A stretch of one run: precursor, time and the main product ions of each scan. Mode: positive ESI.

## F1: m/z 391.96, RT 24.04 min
148.99 100
278.75 69
166.77 50
260.35 18
163.07 5
180.83 3
277.93 3
112.52 3
166.14 2

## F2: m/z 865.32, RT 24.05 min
506.29 100
475.02 73
492.22 42
334.61 23
490.81 15
365.99 14
348.55 13
352.63 13
505.37 12
380.22 11
366.61 10
351.93 10
394.49 9
504.61 9
317.02 6
349.80 4
486.19 4
507.37 4

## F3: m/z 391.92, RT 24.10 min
148.99 100
278.71 68
166.75 49
260.29 16
180.73 3
162.94 3
112.55 3

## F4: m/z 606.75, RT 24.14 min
493.48 100
549.75 94
596.04 56
595.01 49
426.02 49
494.13 29
370.39 21
369.71 18
313.96 17
362.11 17
328.85 12
250.73 10
484.95 10
484.03 10
597.01 10
363.12 10
482.98 9
426.64 7

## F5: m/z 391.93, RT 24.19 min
148.99 100
278.70 72
166.76 59
260.44 23
162.98 5
112.76 4
180.72 3
149.90 2
279.77 2

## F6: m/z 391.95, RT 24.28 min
149.03 100
278.72 65
166.74 58
260.52 12
259.81 6
180.63 5
112.52 4
162.95 3
279.68 3
277.90 3
148.33 3

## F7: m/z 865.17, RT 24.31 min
506.35 100
474.98 71
492.11 26
334.59 17
352.38 16
505.45 14
490.87 11
362.96 9
380.41 8
366.36 8
504.61 6
351.45 4
348.63 4
379.35 4
503.81 4
488.88 3
473.90 3
492.94 3

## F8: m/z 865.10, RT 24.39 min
506.41 100
474.93 96
505.20 38
492.23 37
352.38 25
334.61 19
491.20 15
366.48 12
490.24 9
394.38 9
492.96 8
348.42 8
316.84 8
865.43 5
308.70 5
485.17 4
737.81 3
380.26 3

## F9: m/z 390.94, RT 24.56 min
148.96 100
278.69 67
166.78 48
260.58 8
259.88 7
180.64 3
112.58 3

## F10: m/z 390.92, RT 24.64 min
148.98 100
278.72 67
166.79 43
260.49 12
112.42 4
180.64 4
163.06 3
258.14 2

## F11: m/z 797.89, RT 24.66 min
685.03 100
522.69 52
494.68 45
761.25 38
556.46 33
466.41 23
797.55 21
415.79 16
655.23 4

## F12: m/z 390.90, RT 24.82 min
148.99 100
278.69 58
166.74 50
260.53 15
180.66 4
112.69 4
163.02 3
259.43 2

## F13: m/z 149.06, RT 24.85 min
116.66 100
148.73 17
75.64 11
134.68 10
58.74 6
105.07 5
116.01 4
68.70 3
130.10 2

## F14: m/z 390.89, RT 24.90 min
148.98 100
278.70 66
166.77 52
260.52 10
112.72 4
166.17 3
180.66 3
259.71 3
162.83 3

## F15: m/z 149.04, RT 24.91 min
116.66 100
134.45 40
102.75 34
129.86 27
120.98 21
66.91 15
105.71 11
90.79 10
106.76 8
115.78 3

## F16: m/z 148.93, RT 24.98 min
116.61 100
134.66 21
129.84 18
148.91 10
104.88 9
130.76 3

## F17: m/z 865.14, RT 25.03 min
475.01 100
506.54 71
505.92 36
334.60 28
492.34 26
352.41 21
491.53 19
366.20 14
490.70 12
379.86 11
316.93 9
505.02 9
487.57 7
365.09 7
394.43 6
308.44 6
489.03 5
484.29 5

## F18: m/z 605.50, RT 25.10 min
595.05 100
549.29 69
493.14 67
425.69 56
482.85 36
596.06 23
369.72 17
362.29 12
384.86 10
437.02 9
313.59 9
306.35 8
510.17 7
463.97 6
324.83 6
575.64 6
418.51 5
334.55 5

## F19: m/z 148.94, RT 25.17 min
116.64 100
134.37 37
149.04 30
84.74 5
129.58 5

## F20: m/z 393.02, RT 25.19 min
149.02 100
279.80 63
150.01 48
166.73 46
278.83 38
167.80 26
261.47 21
280.78 10
260.41 10
181.72 5
113.56 4
163.16 3
151.10 3
262.47 3
277.45 3
112.68 2

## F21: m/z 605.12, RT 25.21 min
594.94 100
493.03 68
549.02 57
478.38 37
425.72 21
369.62 17
492.09 15
250.75 14
410.13 14
380.94 13
416.97 10
313.16 9
569.16 8
482.85 8
476.03 8
371.12 8
278.51 8
514.03 7

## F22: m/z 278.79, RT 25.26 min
166.72 100
149.12 31
278.76 12
260.76 11
131.13 6
204.71 6
250.54 6

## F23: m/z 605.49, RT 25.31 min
595.08 100
549.30 63
493.18 53
425.49 43
596.02 20
482.94 15
369.65 13
313.55 11
514.14 9
306.33 8
426.41 6
436.84 6
594.40 5
478.35 5
380.22 5
410.08 4
354.09 3
370.63 3

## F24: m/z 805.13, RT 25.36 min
414.07 100
413.06 89
623.25 11
506.25 8
782.02 7
352.35 5
718.70 5
298.16 5
412.11 4
609.10 4
731.33 4
621.30 3
759.49 3
431.36 2
787.13 2

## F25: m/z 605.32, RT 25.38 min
595.03 100
493.03 43
549.13 38
369.50 22
425.75 21
482.85 11
313.79 9
425.02 7
549.77 6
590.62 6
306.40 5
384.39 4
478.45 4
208.55 4
514.14 3
353.92 3
587.24 3
494.08 3

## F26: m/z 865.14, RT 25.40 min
475.03 100
506.46 84
352.31 63
491.94 57
334.57 46
505.67 39
366.30 18
380.44 13
489.83 11
488.88 11
504.53 10
492.80 8
316.86 8
487.70 8
490.69 7
348.53 7
498.14 6
865.19 5

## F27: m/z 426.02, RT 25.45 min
301.93 100
245.79 55
256.43 48
182.69 33
272.74 27
408.98 25

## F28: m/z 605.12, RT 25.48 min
594.99 100
493.04 98
549.10 87
425.75 44
369.81 36
380.53 26
478.50 17
508.46 12
492.44 12
482.79 12
437.17 12
409.98 11
418.51 10
497.95 10
425.15 8
334.62 7
463.31 6
384.97 6

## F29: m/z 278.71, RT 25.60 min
166.61 100
149.04 57
204.09 13
245.69 11
190.73 10
180.43 8

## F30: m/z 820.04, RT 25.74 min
786.91 100
639.36 42
590.77 39
414.05 28
520.48 24
623.50 23
591.37 22
428.71 22
507.75 22
514.04 16
757.55 15
368.70 14
469.38 13
674.14 12
481.19 11
641.14 9
802.36 8
489.80 5

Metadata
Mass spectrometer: LCQ Advantage
This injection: treatment: taurolithocholic acid (TLCA); run type: medium control
Title: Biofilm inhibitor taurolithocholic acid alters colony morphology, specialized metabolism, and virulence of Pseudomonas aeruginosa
